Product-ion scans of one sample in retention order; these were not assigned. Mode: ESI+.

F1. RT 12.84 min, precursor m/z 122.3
- LARGE, > 25 %: 80.8; 101.9; 110.6
- SMALL, ≤ 25 %: 78.9; 89.9; 93.8; 104.0; 105.0; 109.5; 118.8; 119.8; 122.0

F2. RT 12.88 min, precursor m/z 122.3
- LARGE, > 25 %: 80.8; 101.9; 110.7
- SMALL, ≤ 25 %: 58.8; 103.9; 104.9; 109.9; 119.5; 122.2

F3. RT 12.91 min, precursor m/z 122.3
- LARGE, > 25 %: 80.8; 101.9; 110.7
- SMALL, ≤ 25 %: 78.9; 89.9; 93.8; 103.8; 104.9; 109.8; 112.1; 122.1

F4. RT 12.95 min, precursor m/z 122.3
- LARGE, > 25 %: 80.7; 101.9; 110.7
- SMALL, ≤ 25 %: 59.7; 78.9; 89.9; 93.9; 104.0; 104.9; 109.3; 110.1; 119.6; 122.2

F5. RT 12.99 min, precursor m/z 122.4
- LARGE, > 25 %: 101.9; 110.8
- SMALL, ≤ 25 %: 80.8; 103.9; 104.9; 110.1; 119.2; 122.1

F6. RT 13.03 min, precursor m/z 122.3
- LARGE, > 25 %: 101.9; 110.6
- SMALL, ≤ 25 %: 78.9; 80.7; 89.9; 95.0; 103.9; 105.0; 122.2

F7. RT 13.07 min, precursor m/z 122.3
- LARGE, > 25 %: 101.9; 110.7
- SMALL, ≤ 25 %: 80.8; 93.9; 103.9; 104.9; 109.6; 119.0; 122.2

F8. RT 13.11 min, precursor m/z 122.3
- LARGE, > 25 %: 80.7; 101.9; 110.7
- SMALL, ≤ 25 %: 78.9; 90.0; 94.0; 103.9; 104.9; 110.1; 111.7; 122.0

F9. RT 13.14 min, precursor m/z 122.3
- LARGE, > 25 %: 80.7; 101.9; 110.6
- SMALL, ≤ 25 %: 59.8; 79.0; 89.8; 94.0; 103.9; 104.9; 106.9; 111.7; 119.0; 122.1

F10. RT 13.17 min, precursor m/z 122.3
- LARGE, > 25 %: 80.8; 101.9; 110.7
- SMALL, ≤ 25 %: 78.9; 90.0; 93.8; 94.9; 104.0; 104.8; 108.5; 110.0; 119.8; 122.1

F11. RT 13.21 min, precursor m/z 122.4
- LARGE, > 25 %: 101.9; 110.1; 110.7
- SMALL, ≤ 25 %: 80.7; 104.0; 104.9; 119.4; 122.2

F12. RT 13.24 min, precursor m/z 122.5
- LARGE, > 25 %: 101.9; 110.1; 110.7
- SMALL, ≤ 25 %: 78.8; 80.8; 94.8; 104.0; 104.9; 111.7; 119.3; 122.2

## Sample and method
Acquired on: LCQ Fleet
Material: PI3 compound
Run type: standard
Data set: Penicillium allii
Accession: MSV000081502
